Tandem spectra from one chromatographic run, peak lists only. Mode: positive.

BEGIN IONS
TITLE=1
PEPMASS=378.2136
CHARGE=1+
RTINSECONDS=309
360.255 423
360.110 995
280.058 471
204.922 360
139.076 340
123.081 638
113.061 637
109.065 374
99.044 999
97.065 697
END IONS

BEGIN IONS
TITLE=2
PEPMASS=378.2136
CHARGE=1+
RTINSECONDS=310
361.154 789
360.232 999
343.224 229
342.347 160
337.111 238
318.140 226
248.094 222
157.069 246
115.133 287
113.021 348
END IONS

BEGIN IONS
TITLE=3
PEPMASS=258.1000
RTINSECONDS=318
241.081 999
240.111 275
230.232 43
223.123 73
216.982 37
213.146 136
199.949 30
199.043 45
198.162 57
155.097 29
END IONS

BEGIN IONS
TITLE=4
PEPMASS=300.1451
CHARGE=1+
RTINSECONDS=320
283.158 999
282.072 450
265.186 36
255.259 43
254.275 73
241.199 68
240.148 61
237.238 55
212.221 57
182.202 40
END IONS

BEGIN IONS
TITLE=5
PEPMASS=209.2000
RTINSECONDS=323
191.106 999
177.161 74
173.207 37
167.020 321
153.159 73
151.117 88
149.032 363
139.148 130
137.097 38
135.065 42
END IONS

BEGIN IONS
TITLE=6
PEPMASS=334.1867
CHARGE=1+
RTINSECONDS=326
317.190 999
316.181 361
171.079 428
169.183 306
167.022 251
115.137 247
113.023 419
101.048 463
99.034 291
97.035 465
END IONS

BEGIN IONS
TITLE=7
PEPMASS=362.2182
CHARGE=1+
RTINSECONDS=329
345.135 999
344.255 204
326.866 234
303.108 127
302.065 131
157.041 134
116.088 137
113.078 169
99.105 126
97.072 138
END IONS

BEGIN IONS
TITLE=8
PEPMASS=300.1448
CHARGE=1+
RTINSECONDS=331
283.047 999
282.153 420
265.234 47
258.047 66
254.226 48
253.263 51
241.092 121
240.179 59
212.200 60
196.212 50
END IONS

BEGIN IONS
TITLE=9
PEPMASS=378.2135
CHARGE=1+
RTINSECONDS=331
360.111 475
348.072 378
262.048 626
247.782 356
142.099 529
123.081 397
115.075 629
113.060 423
99.044 919
97.065 999
END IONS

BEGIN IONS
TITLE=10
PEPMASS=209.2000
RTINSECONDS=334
192.165 53
191.168 999
182.109 139
167.067 458
163.171 137
151.137 153
149.066 456
139.159 258
135.173 63
121.160 61
END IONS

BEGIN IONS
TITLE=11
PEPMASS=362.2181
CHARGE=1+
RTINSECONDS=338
345.144 999
344.127 255
327.047 210
303.161 98
302.141 80
157.085 115
116.035 236
113.080 92
99.124 160
97.090 115
END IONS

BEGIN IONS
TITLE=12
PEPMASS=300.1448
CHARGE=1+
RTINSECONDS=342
300.143 999
283.131 277
282.173 95
265.175 20
255.177 35
254.150 19
242.113 16
241.132 20
240.077 24
225.270 22
END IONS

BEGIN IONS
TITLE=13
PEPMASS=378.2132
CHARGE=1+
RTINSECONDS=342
360.111 672
316.322 454
262.051 506
142.099 577
141.091 577
123.081 774
115.076 592
101.059 486
99.044 999
97.065 654
END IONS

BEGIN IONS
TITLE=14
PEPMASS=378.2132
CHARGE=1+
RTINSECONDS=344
361.212 999
360.275 773
343.106 355
337.207 264
320.084 189
318.222 195
115.053 315
113.023 253
99.125 297
97.108 218
END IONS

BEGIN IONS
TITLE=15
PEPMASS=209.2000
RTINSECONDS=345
191.095 999
182.183 316
167.131 341
153.102 96
152.097 73
151.045 80
149.116 291
139.027 254
135.088 79
113.130 54
END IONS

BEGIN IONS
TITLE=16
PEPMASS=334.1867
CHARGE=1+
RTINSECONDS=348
317.171 999
316.299 580
171.121 580
169.166 253
167.043 293
157.131 304
115.034 288
113.054 411
109.118 275
101.088 438
END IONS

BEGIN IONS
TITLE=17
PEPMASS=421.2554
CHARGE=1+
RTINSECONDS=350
403.326 687
361.161 465
324.738 463
321.144 999
244.024 528
193.123 482
123.117 467
123.081 646
121.101 504
109.101 646
END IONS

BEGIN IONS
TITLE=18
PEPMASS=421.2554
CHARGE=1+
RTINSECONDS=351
404.260 113
403.223 999
385.231 142
379.126 79
375.344 104
363.283 158
361.206 183
333.100 92
321.172 83
239.190 92
END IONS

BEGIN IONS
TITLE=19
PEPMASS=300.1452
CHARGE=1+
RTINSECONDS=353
283.155 999
282.223 359
268.227 41
265.179 86
256.088 55
255.231 56
254.315 66
241.102 83
240.144 77
237.106 94
END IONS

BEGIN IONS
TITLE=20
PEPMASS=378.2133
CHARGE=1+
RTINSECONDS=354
361.217 745
360.242 999
343.262 234
342.130 207
320.130 214
318.244 331
248.158 222
115.126 377
99.090 228
97.114 260
END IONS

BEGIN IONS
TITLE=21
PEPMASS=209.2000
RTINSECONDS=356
191.142 999
181.118 65
167.168 323
163.206 95
151.141 149
149.041 327
135.152 78
124.126 38
113.082 59
109.131 46
END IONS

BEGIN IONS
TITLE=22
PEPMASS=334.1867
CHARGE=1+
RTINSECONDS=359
317.122 999
316.153 429
299.180 248
171.078 500
169.130 371
115.090 372
113.090 348
109.037 233
100.999 605
97.073 354
END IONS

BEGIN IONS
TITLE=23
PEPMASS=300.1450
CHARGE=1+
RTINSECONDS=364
283.183 999
282.130 422
268.223 52
265.234 88
264.318 136
255.171 49
241.154 83
240.144 106
212.128 43
123.121 46
END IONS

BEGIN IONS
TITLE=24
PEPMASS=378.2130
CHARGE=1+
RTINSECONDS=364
360.292 705
280.060 705
262.046 967
261.045 621
246.191 482
141.092 711
123.081 643
113.059 630
99.044 999
97.064 783
END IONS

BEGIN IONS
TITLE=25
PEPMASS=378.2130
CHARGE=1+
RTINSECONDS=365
361.213 688
360.243 999
337.031 226
317.969 213
248.192 337
157.093 365
155.151 227
141.041 210
99.033 264
97.088 276
END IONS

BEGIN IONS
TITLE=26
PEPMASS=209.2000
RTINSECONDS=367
192.124 55
191.111 999
182.215 270
167.130 346
163.126 118
153.129 88
151.125 113
149.082 530
121.143 49
100.101 127
END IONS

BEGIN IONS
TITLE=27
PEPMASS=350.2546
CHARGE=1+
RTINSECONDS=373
350.252 134
333.238 48
332.275 85
315.191 23
218.136 895
171.064 999
144.045 59
143.048 77
115.048 35
END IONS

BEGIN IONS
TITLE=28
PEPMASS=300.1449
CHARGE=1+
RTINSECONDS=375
283.135 999
282.229 406
281.094 40
272.249 48
259.039 70
254.249 44
240.144 115
227.215 36
225.109 39
199.098 34
END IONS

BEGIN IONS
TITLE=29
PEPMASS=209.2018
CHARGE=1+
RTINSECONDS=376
191.080 999
182.230 386
181.101 92
167.106 424
163.133 157
152.114 83
151.049 198
149.047 697
139.063 189
100.083 85
END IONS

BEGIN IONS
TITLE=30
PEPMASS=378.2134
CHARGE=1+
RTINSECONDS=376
360.289 884
355.124 672
279.055 790
262.048 782
261.039 698
141.090 653
123.081 999
101.060 788
99.044 758
97.065 887
END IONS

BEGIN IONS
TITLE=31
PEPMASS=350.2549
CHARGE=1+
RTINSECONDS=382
333.123 46
332.246 59
315.223 22
218.089 949
171.106 999
144.173 66
143.090 62
END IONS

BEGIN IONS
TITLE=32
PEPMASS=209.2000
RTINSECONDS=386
192.136 88
191.017 999
182.236 450
173.115 62
167.058 369
163.090 110
151.100 138
149.003 536
139.169 209
113.004 62
END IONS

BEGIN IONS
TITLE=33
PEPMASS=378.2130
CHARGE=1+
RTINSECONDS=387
361.107 417
360.229 481
360.107 567
284.149 436
280.059 999
262.046 635
142.100 408
123.081 539
101.060 455
99.044 667
END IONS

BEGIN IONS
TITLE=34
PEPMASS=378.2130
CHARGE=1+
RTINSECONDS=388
361.190 844
360.299 999
343.274 400
337.216 234
318.120 394
195.089 195
115.142 226
111.144 191
99.127 246
97.126 381
END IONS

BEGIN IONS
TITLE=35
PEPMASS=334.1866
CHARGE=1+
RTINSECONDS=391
317.184 999
316.298 275
299.269 277
171.113 412
167.060 258
115.090 230
113.100 232
101.104 418
99.121 224
97.117 482
END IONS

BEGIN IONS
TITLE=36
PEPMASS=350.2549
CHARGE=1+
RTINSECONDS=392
333.138 35
332.149 60
218.123 882
171.087 999
144.183 61
143.161 68
115.082 40
END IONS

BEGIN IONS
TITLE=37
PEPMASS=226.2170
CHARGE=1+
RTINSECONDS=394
226.221 542
209.204 173
208.244 697
185.034 81
180.207 95
168.164 361
167.126 999
166.165 385
150.174 182
141.114 449
END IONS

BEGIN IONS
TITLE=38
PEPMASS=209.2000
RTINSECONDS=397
191.110 999
190.203 53
181.200 66
173.128 51
167.202 425
163.183 96
151.146 65
149.084 607
139.113 204
113.101 48
END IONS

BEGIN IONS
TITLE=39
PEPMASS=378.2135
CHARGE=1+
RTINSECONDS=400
360.292 446
262.048 999
261.046 529
219.095 356
188.151 416
141.092 612
123.081 812
113.059 429
99.044 846
97.065 649
END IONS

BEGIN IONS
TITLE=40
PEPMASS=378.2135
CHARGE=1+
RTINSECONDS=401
361.213 999
360.340 975
343.181 299
342.222 277
337.040 380
318.067 465
246.223 305
123.095 425
115.093 331
113.083 243
END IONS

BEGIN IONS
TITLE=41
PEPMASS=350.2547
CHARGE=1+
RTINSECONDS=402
333.192 48
332.351 60
218.144 973
171.103 999
143.094 52
115.056 35
END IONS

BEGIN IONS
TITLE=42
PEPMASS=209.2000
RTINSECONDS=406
192.078 84
191.106 999
182.220 426
181.056 67
167.066 424
163.130 135
153.131 137
151.154 94
149.038 458
139.095 291
END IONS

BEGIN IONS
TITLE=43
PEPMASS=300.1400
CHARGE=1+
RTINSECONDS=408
300.141 999
283.168 244
282.072 108
258.043 19
254.184 41
241.018 25
239.891 31
236.875 18
225.000 24
215.044 21
END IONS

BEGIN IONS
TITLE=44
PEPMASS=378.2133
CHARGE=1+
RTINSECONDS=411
280.058 999
262.048 776
254.874 353
180.942 322
141.091 350
123.082 500
101.060 525
99.044 776
97.064 707
95.085 449
END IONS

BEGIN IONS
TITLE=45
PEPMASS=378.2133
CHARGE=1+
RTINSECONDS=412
361.190 999
360.329 861
319.048 257
318.042 485
248.265 318
195.100 213
157.067 245
115.141 202
113.128 196
99.097 243
END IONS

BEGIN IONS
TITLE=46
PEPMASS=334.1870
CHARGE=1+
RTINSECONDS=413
317.165 999
316.110 449
171.143 361
169.108 250
167.212 257
149.147 350
115.084 365
113.084 330
101.088 501
97.105 409
END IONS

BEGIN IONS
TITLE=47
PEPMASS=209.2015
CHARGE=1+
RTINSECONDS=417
191.120 999
167.158 355
166.208 71
163.200 74
153.172 76
152.100 130
151.165 113
149.047 552
139.025 285
123.102 52
END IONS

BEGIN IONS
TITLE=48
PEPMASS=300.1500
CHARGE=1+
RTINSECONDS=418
283.125 999
282.270 283
272.295 61
264.239 58
259.020 38
241.061 64
240.194 102
237.268 70
214.994 40
170.855 66
END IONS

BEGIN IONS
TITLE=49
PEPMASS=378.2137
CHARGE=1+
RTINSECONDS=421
360.272 722
279.057 614
199.256 444
178.801 439
144.990 465
139.934 433
107.125 427
99.045 774
97.065 999
END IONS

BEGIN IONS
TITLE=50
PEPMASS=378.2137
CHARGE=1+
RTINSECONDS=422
361.264 593
360.212 999
342.173 205
320.184 233
292.921 208
290.123 203
195.131 294
141.053 234
123.146 252
97.120 195
END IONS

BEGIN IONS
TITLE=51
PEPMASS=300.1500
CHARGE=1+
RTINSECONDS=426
300.150 999
283.173 333
282.273 106
258.057 16
254.150 33
241.062 21
240.125 32
237.115 23
212.202 21
199.204 15
END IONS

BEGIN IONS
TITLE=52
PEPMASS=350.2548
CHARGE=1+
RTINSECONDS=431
350.254 126
333.176 29
332.125 45
218.153 920
171.096 999
144.141 47
143.093 63
115.083 37
END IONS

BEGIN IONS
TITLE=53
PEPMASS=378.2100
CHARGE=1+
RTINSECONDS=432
360.286 583
360.115 502
318.214 483
280.060 693
279.052 587
272.063 438
262.048 894
123.081 573
99.045 999
97.065 798
END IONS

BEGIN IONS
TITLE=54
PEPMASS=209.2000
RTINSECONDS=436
191.061 999
182.128 506
167.167 393
163.114 62
153.110 100
152.059 80
151.131 122
149.100 508
139.140 349
135.180 85
END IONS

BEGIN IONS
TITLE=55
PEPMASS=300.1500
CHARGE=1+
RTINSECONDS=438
282.963 999
281.120 57
268.309 45
265.199 56
264.233 55
253.970 97
242.183 58
241.140 88
240.089 57
167.993 51
END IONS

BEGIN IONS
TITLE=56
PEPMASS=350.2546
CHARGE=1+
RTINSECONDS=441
333.171 28
332.328 42
218.152 999
171.136 972
144.119 62
143.162 57
115.148 35
END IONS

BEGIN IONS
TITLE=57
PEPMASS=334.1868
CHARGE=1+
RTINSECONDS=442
317.109 999
316.200 316
171.090 393
169.077 420
167.161 242
149.000 259
115.027 296
113.058 280
101.101 224
97.046 248
END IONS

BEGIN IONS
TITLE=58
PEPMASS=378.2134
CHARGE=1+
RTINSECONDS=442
346.342 605
280.057 788
262.868 713
262.050 999
206.246 641
161.092 654
141.866 594
133.087 934
113.061 638
99.044 805
END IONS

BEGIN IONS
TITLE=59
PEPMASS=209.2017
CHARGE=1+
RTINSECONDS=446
192.234 75
191.145 999
182.193 486
177.062 50
167.199 354
149.102 574
135.082 48
111.144 32
END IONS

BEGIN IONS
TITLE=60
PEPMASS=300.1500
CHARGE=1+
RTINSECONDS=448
283.172 999
282.147 374
265.194 72
264.165 91
258.131 56
242.199 67
241.092 67
240.293 71
214.961 62
154.004 52
END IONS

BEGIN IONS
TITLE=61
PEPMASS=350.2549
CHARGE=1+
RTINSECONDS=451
333.150 21
332.216 60
218.131 888
171.094 999
144.157 46
143.144 54
115.099 39
END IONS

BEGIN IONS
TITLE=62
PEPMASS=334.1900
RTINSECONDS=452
317.171 999
316.150 491
299.116 222
171.098 563
169.168 262
115.050 405
113.120 269
109.087 260
101.063 375
97.094 298
END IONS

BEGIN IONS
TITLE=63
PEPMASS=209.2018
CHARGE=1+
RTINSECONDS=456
192.114 58
191.078 999
182.188 408
167.032 410
153.174 57
152.093 97
151.107 76
148.997 448
139.079 243
100.120 106
END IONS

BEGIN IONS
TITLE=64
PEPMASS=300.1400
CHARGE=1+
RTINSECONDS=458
283.067 999
281.960 338
255.051 47
253.072 43
241.041 92
240.137 59
226.135 47
210.072 44
183.166 55
168.119 40
END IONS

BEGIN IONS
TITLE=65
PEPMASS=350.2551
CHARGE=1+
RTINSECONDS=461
333.182 30
332.211 54
218.146 919
189.218 21
171.123 999
144.121 54
143.095 57
115.111 28
END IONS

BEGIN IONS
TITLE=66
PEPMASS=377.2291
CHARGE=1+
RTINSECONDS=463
360.290 457
360.114 999
318.210 645
280.058 905
262.048 805
260.869 454
133.087 508
100.032 464
99.044 850
97.065 886
END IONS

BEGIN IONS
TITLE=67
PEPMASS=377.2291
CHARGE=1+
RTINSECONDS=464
361.074 594
360.172 999
343.287 128
336.999 140
320.178 148
318.016 206
196.167 139
123.121 174
113.136 128
99.039 215
END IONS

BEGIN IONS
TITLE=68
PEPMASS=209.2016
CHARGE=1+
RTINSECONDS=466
192.132 48
191.073 999
182.227 374
167.072 324
163.160 100
153.161 96
151.136 139
149.160 465
139.119 286
135.175 54
END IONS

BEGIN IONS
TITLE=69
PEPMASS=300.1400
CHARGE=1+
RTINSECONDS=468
283.114 999
282.168 445
265.194 144
254.169 171
242.136 68
241.036 152
240.034 144
237.216 141
200.244 75
169.148 73
END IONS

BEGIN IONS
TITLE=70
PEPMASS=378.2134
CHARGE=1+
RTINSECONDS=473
375.207 558
360.116 509
318.209 849
280.058 693
262.047 999
239.762 482
124.119 464
113.059 557
99.044 683
97.064 616
END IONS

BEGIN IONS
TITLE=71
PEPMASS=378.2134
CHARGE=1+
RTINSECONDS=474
361.235 701
360.184 999
343.249 210
332.226 242
320.230 273
195.131 311
157.031 232
113.084 280
111.041 225
97.111 226
END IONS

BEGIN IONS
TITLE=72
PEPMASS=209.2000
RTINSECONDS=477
192.237 70
191.119 999
182.228 519
167.096 337
163.202 103
153.161 153
152.118 157
151.138 93
149.026 491
139.175 256
END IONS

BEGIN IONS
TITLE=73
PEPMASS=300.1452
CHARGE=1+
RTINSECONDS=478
283.119 999
282.165 324
268.178 66
258.027 70
255.238 107
254.283 82
241.164 105
239.242 46
215.036 50
179.155 46
END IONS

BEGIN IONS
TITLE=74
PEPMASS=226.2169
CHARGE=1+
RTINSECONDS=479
209.156 245
208.223 999
198.109 71
180.150 114
168.151 199
167.215 579
166.117 805
150.056 225
141.160 601
126.118 89
END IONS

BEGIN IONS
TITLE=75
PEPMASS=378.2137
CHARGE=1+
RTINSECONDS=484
370.864 569
318.214 999
292.200 517
262.049 673
258.990 495
141.092 727
113.059 595
103.935 563
97.065 870
END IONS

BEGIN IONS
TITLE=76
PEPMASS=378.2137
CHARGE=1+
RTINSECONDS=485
361.073 999
360.123 939
343.104 260
319.143 242
318.172 258
302.310 197
195.148 263
157.119 201
141.082 205
99.128 283
END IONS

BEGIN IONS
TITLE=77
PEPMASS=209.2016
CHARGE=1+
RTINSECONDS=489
192.142 64
191.117 999
181.221 54
167.050 480
163.147 87
153.155 114
151.139 149
149.004 483
139.124 179
133.175 88
END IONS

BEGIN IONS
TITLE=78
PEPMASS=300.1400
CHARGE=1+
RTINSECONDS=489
283.156 999
282.185 297
265.216 63
258.227 49
257.119 36
254.289 60
241.154 66
240.173 91
236.153 35
212.185 52
END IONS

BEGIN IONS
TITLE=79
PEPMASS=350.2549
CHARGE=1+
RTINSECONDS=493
350.253 117
333.225 31
332.249 56
218.100 891
171.100 999
144.087 57
143.072 54
115.035 37
END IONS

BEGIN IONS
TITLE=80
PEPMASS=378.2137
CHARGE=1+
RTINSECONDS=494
360.117 548
318.211 949
262.047 604
210.826 612
137.097 627
124.075 538
123.081 940
116.987 593
99.044 667
97.065 999
END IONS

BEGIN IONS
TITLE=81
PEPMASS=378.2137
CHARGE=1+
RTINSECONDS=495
361.169 774
360.213 999
320.110 256
319.241 251
318.067 326
293.075 176
196.121 303
195.222 180
141.112 181
97.117 236
END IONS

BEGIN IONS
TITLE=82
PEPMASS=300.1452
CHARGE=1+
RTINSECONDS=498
283.123 999
282.157 341
254.167 64
241.949 71
241.048 129
240.097 190
237.261 36
211.195 48
165.183 38
125.125 38
END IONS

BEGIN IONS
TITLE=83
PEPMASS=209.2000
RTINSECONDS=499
192.068 142
191.129 999
182.201 443
167.160 513
153.061 134
152.198 182
151.105 185
149.137 726
139.167 318
113.094 91
END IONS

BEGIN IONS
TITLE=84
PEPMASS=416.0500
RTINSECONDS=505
416.046 105
357.149 22
268.025 26
239.969 30
229.974 75
172.116 921
128.144 25
116.053 999
END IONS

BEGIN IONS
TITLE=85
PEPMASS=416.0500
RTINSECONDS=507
399.184 76
398.299 52
397.463 30
383.131 44
381.233 22
357.314 24
172.074 999
116.092 139
END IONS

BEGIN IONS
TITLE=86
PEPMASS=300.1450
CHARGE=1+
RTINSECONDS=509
300.145 999
283.111 290
282.121 108
265.153 30
254.133 25
253.261 13
240.118 29
237.262 13
226.214 14
168.150 14
END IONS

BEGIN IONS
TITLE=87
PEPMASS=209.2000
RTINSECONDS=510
192.129 85
191.044 999
181.181 68
167.165 264
163.068 109
153.157 61
152.201 82
151.095 76
149.016 389
121.128 45
END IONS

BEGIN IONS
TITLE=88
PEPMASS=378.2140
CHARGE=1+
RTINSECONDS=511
360.114 848
320.076 831
318.211 885
309.687 591
280.058 853
262.049 783
148.027 590
102.117 655
99.044 999
97.065 629
END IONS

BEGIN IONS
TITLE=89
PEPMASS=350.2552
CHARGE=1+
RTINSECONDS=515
333.161 26
332.310 75
218.158 979
171.094 999
144.080 51
143.058 48
115.094 35
END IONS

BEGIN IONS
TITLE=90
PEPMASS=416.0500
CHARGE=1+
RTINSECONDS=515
416.046 66
357.148 21
239.969 35
229.974 77
172.116 743
128.144 30
116.053 999
END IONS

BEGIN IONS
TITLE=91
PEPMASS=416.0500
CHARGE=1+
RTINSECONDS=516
399.167 93
398.253 42
397.308 31
383.023 74
381.220 28
357.167 29
327.032 24
283.213 34
172.072 999
116.038 146
END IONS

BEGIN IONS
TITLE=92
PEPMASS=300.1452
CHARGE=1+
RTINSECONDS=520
283.235 999
282.210 453
264.105 92
258.090 66
254.177 82
245.118 82
240.993 119
240.034 62
226.211 73
225.070 81
END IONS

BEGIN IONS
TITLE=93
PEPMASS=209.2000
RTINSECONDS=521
192.243 129
191.097 999
182.223 264
167.133 347
163.117 96
153.187 116
151.193 145
149.088 437
139.117 257
135.063 87
END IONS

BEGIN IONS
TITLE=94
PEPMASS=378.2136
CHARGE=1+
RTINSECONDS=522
360.115 999
320.079 640
319.893 504
280.058 649
236.096 481
224.873 505
197.166 428
128.954 459
111.878 483
99.044 816
END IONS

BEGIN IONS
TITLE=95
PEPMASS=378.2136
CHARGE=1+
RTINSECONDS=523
361.110 895
360.258 999
343.339 227
320.131 384
318.074 410
195.078 209
123.126 235
113.112 217
111.102 241
97.086 236
END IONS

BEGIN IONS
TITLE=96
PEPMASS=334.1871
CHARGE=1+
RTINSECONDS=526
317.095 999
316.384 276
171.109 325
169.157 238
167.056 348
115.120 284
113.115 261
101.095 360
99.066 258
97.091 334
END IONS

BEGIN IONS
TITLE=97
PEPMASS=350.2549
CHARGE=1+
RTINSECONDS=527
333.178 51
332.128 61
218.094 919
171.061 999
144.101 47
143.059 54
115.125 23
END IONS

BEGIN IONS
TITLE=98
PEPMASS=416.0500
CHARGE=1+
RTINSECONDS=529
399.257 78
398.304 28
397.243 35
383.030 45
340.217 25
283.080 21
172.088 999
116.047 147
END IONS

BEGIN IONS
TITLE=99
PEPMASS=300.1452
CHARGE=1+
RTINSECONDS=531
300.148 999
283.162 271
282.262 114
272.230 31
265.297 20
258.086 25
254.167 27
242.004 23
241.115 28
212.121 15
END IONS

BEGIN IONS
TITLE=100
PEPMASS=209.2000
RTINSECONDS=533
192.237 70
191.161 999
173.188 63
167.044 326
163.148 94
153.171 70
152.196 98
151.147 46
149.036 531
139.150 135
END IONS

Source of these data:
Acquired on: LTQ Velos ETD
Run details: method: lipidomics LC-MS/MS positive mode; run type: blank
Dataset: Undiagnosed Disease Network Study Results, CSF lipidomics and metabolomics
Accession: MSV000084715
